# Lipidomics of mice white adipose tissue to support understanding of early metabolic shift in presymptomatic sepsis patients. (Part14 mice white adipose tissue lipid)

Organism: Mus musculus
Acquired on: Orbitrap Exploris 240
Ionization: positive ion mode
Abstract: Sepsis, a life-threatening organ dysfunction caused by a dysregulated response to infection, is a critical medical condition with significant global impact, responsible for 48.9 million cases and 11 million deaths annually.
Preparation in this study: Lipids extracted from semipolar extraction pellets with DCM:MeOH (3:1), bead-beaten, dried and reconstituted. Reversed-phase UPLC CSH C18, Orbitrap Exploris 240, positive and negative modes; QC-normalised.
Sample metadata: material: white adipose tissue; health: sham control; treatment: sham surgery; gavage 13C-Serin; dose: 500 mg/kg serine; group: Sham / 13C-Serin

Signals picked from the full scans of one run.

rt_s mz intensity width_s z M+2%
403 584.492 2.4e6 6 1 -
403 741.527 1.5e6 11 1 -
403 878.576 1.1e6 5 1 -
403 682.526 1.0e6 5 - -
403 515.386 7.9e5 5 1 -
403 370.355 7.2e5 5 - -
404 928.591 3.6e6 7 1 24
404 582.509 1.8e6 8 1 -
404 421.404 8.1e5 8 - -
404 913.198 8.0e5 14 1 56
404 836.199 7.3e5 7 1 73
405 339.289 1.2e6 7 1 -
405 439.415 9.9e5 7 - -
405 587.464 9.8e5 8 1 -
405 912.197 8.3e5 22 - -
405 367.284 7.8e5 6 1 -
407 562.447 7.0e5 10 1 -
407 694.598 5.4e6 6 1 15
407 828.551 4.1e6 7 1 22
407 698.536 2.6e6 7 1 -
407 740.522 2.3e6 8 - -
407 632.525 1.0e6 7 1 -
407 676.526 8.9e5 9 1 -
407 708.611 7.9e5 5 1 -
407 586.504 6.8e5 9 1 -
407 754.602 6.8e5 5 1 -
408 599.429 4.2e6 7 1 11
408 643.491 3.4e6 7 1 -
408 622.505 3.3e6 6 1 -
408 666.567 3.0e6 6 1 -
408 652.551 2.9e6 7 1 -
408 770.569 2.5e6 10 - -
408 615.403 2.3e6 7 1 15
408 721.585 2.0e6 9 1 16
408 684.521 1.6e6 6 1 -
408 680.584 1.4e6 6 1 14
408 659.463 1.4e6 6 1 -
408 844.526 8.1e5 7 1 -
409 657.506 8.9e5 7 1 -
410 650.536 4.3e6 11 1 -
